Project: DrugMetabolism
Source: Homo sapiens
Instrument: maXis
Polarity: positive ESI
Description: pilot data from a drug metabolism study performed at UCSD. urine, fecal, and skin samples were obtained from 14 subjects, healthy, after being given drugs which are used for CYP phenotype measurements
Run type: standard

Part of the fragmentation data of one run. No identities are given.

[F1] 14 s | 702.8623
ProductMz Intensity
 644.0121       100
 226.9541        19
 430.9166        14
 362.9295        12
 645.0149         6
 158.9650         6
 294.9413         5

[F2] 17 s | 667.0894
ProductMz Intensity
 622.0295       100
 623.0334        40
 562.4272        11
 246.9235        11
 300.9861         9
 649.7335         8
 547.7969         7
 477.9977         7
 400.4684         6
 582.7670         6

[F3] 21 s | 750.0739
ProductMz Intensity
 129.0529       100
 644.0040        18
 705.9621        18
 131.0547        14
 464.8986        13
 696.2374         9
 300.9467         9
 107.9593         8
 523.7445         8
 586.8789         7

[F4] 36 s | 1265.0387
ProductMz Intensity
 644.0145       100
 645.0167        28
 646.0185        13
 645.2879         9
 662.0309         7
 841.1119         7
 912.3521         5
 724.8450         5
 643.8871         5
 546.6905         4

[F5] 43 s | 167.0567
ProductMz Intensity
 167.0575       100
  84.9592        15
 125.9862         9
 143.9990         8
 102.9767         6

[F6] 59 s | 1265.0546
ProductMz Intensity
 644.0130       100
 611.3508        12
 645.0089        10
 645.0710         7
1109.6133         6
1094.4569         5
 955.6205         5
 645.8002         5
1076.0255         5
 648.3922         5

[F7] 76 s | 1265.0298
ProductMz Intensity
 644.0133       100
 645.0091        12
 646.0192        10
1261.6560        10
 648.5764         7
 881.5905         7
1154.5593         6
  75.0528         6
 586.8714         6
 644.9188         5

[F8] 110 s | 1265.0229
ProductMz Intensity
 644.0098       100
 645.0096        27
1052.7162        10
 470.7970         7
 643.8711         7
 645.0882         7
1088.6907         6
 158.9588         6
 558.8297         6
1210.2737         6

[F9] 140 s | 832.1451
ProductMz Intensity
 211.1314       100
 644.0201        57
 645.0270        14
 218.9205         8
 373.9031         8
 366.8947         8
 211.1869         7
 460.2690         7
 785.7610         7
 644.7436         7

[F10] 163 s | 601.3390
ProductMz Intensity
 301.1776       100
 298.1505        16
 354.8611        14
 538.9598        11
 235.9224        11
 266.9066        10
 324.9072        10
 506.7630         8
 566.8843         8
 438.8518         8

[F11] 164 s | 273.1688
ProductMz Intensity
 273.1699       100
  83.0079         6
 215.0649         6

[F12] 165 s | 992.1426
ProductMz Intensity
 371.1245       100
 190.0840        19
 368.1082        17
 372.1269        17
 373.1270         7
 204.0262         4
 644.0028         4
 369.1085         3
 353.1160         3
 191.0900         3

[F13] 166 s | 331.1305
ProductMz Intensity
 331.1310       100
 182.0638         7
 150.0896         6
 272.1482         5
 283.1301         5
 329.1238         4
 120.0806         3
 315.1020         3
 297.1469         3
 300.1665         3

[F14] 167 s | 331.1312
ProductMz Intensity
 331.1314       100
 298.1522         6
 150.0907         5
 182.0670         4
 283.1309         3
 315.0961         2
 316.1033         2
 258.1357         2
 168.1012         2
 297.1510         1

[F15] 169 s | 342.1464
ProductMz Intensity
 342.1461       100
 298.1192        11
 282.1122         8
 311.1236         8
 331.1554         8
 280.0748         7
 163.0845         7
 198.0602         6
 270.1136         6
 227.1029         6

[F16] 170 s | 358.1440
ProductMz Intensity
 358.1475       100
 152.0912        45
 299.1599        40
 285.1409        37
 300.1694        29
 356.1236        15
 121.0935        12
 165.1039        12
 272.1581        12
 284.1340        11

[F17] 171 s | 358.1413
ProductMz Intensity
 358.1403       100
 300.1687        34
 285.1454        20
 284.1297        12
 331.1317        10
 136.0735         7
 286.1407         7
 299.1672         7
 152.0904         6
 149.0759         6

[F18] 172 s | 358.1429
ProductMz Intensity
 358.1412       100
 300.1668        53
 285.1422        33
 152.0883         6
 271.1784         6
 165.0966         6
 356.1259         6
 223.0384         5
 283.1277         5
 302.1460         5

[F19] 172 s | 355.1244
ProductMz Intensity
 300.1704       100
 285.1404        34
 297.1511        33
 355.1280        32
 283.1250        19
 149.0780        19
 296.1352        17
 299.1535        16
 152.0919        15
 338.1717        14

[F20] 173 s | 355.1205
ProductMz Intensity
 300.1642       100
 282.1198        58
 152.0899        55
 297.1422        51
 285.1412        44
 298.1521        44
 270.1583        40
 165.0986        36
 328.1113        31
 257.1447        31

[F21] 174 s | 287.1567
ProductMz Intensity
 287.1573       100
 272.1338        10
 273.1451         7
 124.0730         4
 164.0896         4
 257.1190         4
 283.0767         3

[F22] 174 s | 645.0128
ProductMz Intensity
 645.0148       100
 424.8611        26
 519.8528        24
 581.8621        22
 214.8911        21
 342.8462        21
 578.9879        20
 466.8070        19
 530.4934        19
 173.0770        17

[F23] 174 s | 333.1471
ProductMz Intensity
 333.1466       100
 331.1316        41
 182.0640        33
 150.0921        17
 152.0909        15
 300.1702        10
 120.0799         9
 151.0985         7
 284.1380         6
 183.0661         5

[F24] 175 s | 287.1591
ProductMz Intensity
 287.1591       100
 272.1392        13
  90.9739         4
 282.8484         3
 193.0016         3
 227.0326         3
 125.0771         3
 167.1072         3
 137.0864         2
 149.0674         2

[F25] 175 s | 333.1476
ProductMz Intensity
 333.1481       100
 331.1321        55
 182.0612        24
 152.0911        18
 151.0981         8
 297.1496         7
 150.0944         6
 120.0806         6
 298.1572         5
 331.2064         5

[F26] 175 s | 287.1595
ProductMz Intensity
 287.1579       100
 270.2423        16
 228.0370        12
 137.0837        11
 272.1327        10
 136.0550         9
 229.0580         9
  90.9734         8
 202.9551         7
 219.7440         7

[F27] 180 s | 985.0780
ProductMz Intensity
 364.0630       100
 365.0673        33
 644.0123        22
 366.0638        17
 334.0532        15
 336.0526         7
 367.0650         6
 645.0122         5
 335.0540         4
 758.7214         3

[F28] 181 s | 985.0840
ProductMz Intensity
 364.0646       100
 644.0037        55
 366.0638        20
 365.0670        20
 334.0536        14
 645.0344         7
 643.9528         6
 367.0712         4
 336.0481         4
 408.0882         4

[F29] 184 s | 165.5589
ProductMz Intensity
  84.9593       100
 136.0774        29
 144.9910        29
 126.0523        28
 138.0536        28
 155.0546        27
 138.0695        25
 139.0118        25
 125.9864        20

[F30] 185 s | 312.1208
ProductMz Intensity
 312.1206       100
 278.1580         5
 292.1097         4
 172.0946         4
 256.0680         4
 195.0990         3
 207.0697         3
 229.0630         3
 233.0798         3
 123.1186         3

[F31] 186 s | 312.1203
ProductMz Intensity
 312.1205       100
 231.0551         7
 209.1180         6
  80.9471         5
 195.0992         5
  82.9437         4
 159.0198         4
 230.0709         4
 165.0538         4
 183.1759         4

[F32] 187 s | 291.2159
ProductMz Intensity
 291.2142       100
 215.1425        16
 274.2150         6
 213.1286         6
 240.1132         5
 272.2042         5
 140.0713         4
 166.0809         4
 268.1155         4
 216.1425         3

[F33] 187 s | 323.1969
ProductMz Intensity
 291.1155       100
 227.1463        52
 213.1259        50
 101.0864        42
 321.0115        42
 281.0253        40
 264.9664        38
 291.0418        36
 258.0476        30
 261.0037        30

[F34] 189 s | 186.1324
ProductMz Intensity
 163.1150       100
 145.1041        44
 164.1181        37
 166.0767        24
 127.0922        14
 186.1313        14
  75.0252        11
  84.9579         7
 146.1105         7
 163.0071         5

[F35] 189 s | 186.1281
ProductMz Intensity
 163.1154       100
 181.1256        59
 127.0931        49
 145.1057        20
 186.1290        15
 144.9928        14
 183.0350        11
  98.9842        11
 181.0124        10
 155.0295         9

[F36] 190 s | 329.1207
ProductMz Intensity
 329.1161       100
 295.1379        57
 314.0917        47
 296.1456        31
 139.9968        27
 248.0605        27
 254.1135        27
 292.9520        25
 327.0935        24
 256.0846        20

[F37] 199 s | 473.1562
ProductMz Intensity
 473.1573       100
 381.1690        11
 356.1582        10
 353.1392         9
 290.8004         9
 300.1672         8
 354.8449         8
 345.1288         8
 373.9785         8
 471.1426         8

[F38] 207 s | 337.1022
ProductMz Intensity
  82.9442       100
  80.9450        91
 158.9727        91
 217.0844        85
 226.9526        85
 250.9347        61

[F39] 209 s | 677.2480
ProductMz Intensity
 331.1302       100
 300.1647        54
 332.1379        24
 328.1126        23
 677.2443        22
 297.1426        22
 330.1300        12
 329.1136        11
 207.0439        10
 530.8648         9

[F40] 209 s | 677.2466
ProductMz Intensity
 331.1305       100
 677.2431        56
 300.1658        52
 332.1352        28
 330.1238        24
 674.2364        22
 675.2385        20
 328.1177        17
 285.1440        16
 364.1071        14

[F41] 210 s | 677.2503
ProductMz Intensity
 331.1324       100
 300.1620        54
 332.1343        40
 677.2527        31
 328.1115        30
 285.1457        29
 301.1685        14
 288.9240        12
 167.0344        11
 180.8936        10

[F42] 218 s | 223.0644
ProductMz Intensity
 207.0387       100
 223.0638        91
  84.9596        21
 180.9483        13
 166.0189        12

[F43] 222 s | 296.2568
ProductMz Intensity
 296.2577       100
  85.0677        15
 151.0757         8
 223.0906         6
 257.8380         6

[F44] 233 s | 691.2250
ProductMz Intensity
 299.1218       100
 314.1483        50
 315.1550        37
 300.1227        24
 296.1022        14
 516.8488        12
 589.7340        11
 296.8742        10
 594.9286        10
  83.0209        10

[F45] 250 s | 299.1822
ProductMz Intensity
 299.1839       100
 282.2788        17
 253.1760         7
 114.1225         5
 232.9262         4
 192.1817         3
 241.1395         3
 242.9366         3
 254.1847         3

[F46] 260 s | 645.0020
ProductMz Intensity
 506.8602       100
 439.2072        88
 340.7917        85
 375.1667        81
 396.9820        78
 474.7812        78
 642.3180        68
 208.9518        66
 504.7118        63
 292.9070        61

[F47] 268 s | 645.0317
ProductMz Intensity
 405.1140       100
 534.7509        97
 317.2210        81
 428.8912        78
 304.8737        75
 135.0018        72
 254.8948        72
 399.1675        69
 418.8142        67
 247.1062        64

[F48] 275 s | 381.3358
ProductMz Intensity
 379.3146       100
 163.1379        64
 235.1161        52
 109.1022        49
 361.2166        48
 169.1895        46
 198.8701        43
 347.2924        43
 366.3053        42
 359.0556        41

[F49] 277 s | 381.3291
ProductMz Intensity
 381.3303       100
  80.9471        19
 365.2951        11
 111.0411         9
 325.0123         9
 343.2201         7
 256.8252         7
 169.9771         7
 262.9283         6
 363.3228         6

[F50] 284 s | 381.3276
ProductMz Intensity
 381.3314       100
 362.3190        14
 182.9103        12
 177.0900        10
 199.1080         9
 363.3293         8
 278.8479         6
 127.0270         6
 210.9219         6
 198.9526         5

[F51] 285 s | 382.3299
ProductMz Intensity
 206.8972       100
 343.1916       100
 345.2497        95
 365.2936        89
 127.0341        87
  76.0380        74
 233.1510        66
 108.9765        58
 327.8046        50
 315.8665        45

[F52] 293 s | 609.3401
ProductMz Intensity
 609.3444       100
 490.8661         5
 140.0709         4
 192.8443         4
 200.9531         4
 573.9965         4
 283.8417         4
 572.6902         4
 554.0508         4
 538.3026         4

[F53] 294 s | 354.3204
ProductMz Intensity
 331.3044       100
 131.0875        32
 117.0741        15
 313.2938        12
 332.3047        12
 121.0718         9
 113.0806         9
 295.2943         9
 145.0825         7
 335.1735         7

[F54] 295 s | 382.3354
ProductMz Intensity
 382.3318       100
  80.9476        22
 127.0330        20
 364.3288        17
 176.9878        15
 163.0563        14
 363.3191        14
 270.1389        13
 360.7670        13
 213.1287        13

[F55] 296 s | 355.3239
ProductMz Intensity
 331.3051       100
 313.2932        22
 113.0791        16
 332.3102        15
 314.3102        13
  97.0149        10
  78.0055        10
 219.0529         8
 147.0940         8
 254.0438         8

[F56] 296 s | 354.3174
ProductMz Intensity
 331.3012       100
 354.3185        53
 313.2940        22
 332.3072        16
  77.0020        13
 338.3377        13
 131.0893        12
 167.0166        11
 129.0733        10
 113.0771         9

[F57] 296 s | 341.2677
ProductMz Intensity
 341.2706       100
 163.0798        12
 203.0286         9
 108.0887         9
  80.9461         7
 303.8378         7
 226.2136         5

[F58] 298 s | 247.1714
ProductMz Intensity
 124.0848       100
 212.1475        13
 206.1518        11
 225.8646        10
 190.1145         9
 163.0377         8
 203.1344         7
 176.1220         5

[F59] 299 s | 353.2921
ProductMz Intensity
 331.3026       100
 295.2790        21
 313.2898        15
 332.3097        14
 216.8750        11
 181.1945        11
  75.0256        10
 349.3185         9
 350.3173         9
 154.1130         9

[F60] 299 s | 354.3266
ProductMz Intensity
 331.3032       100
 313.2922        39
  77.0048        18
 117.0727        16
 349.3111        15
 114.0783        14
 332.3017        13
 314.2972        13
 333.3141        11
 111.0615        11
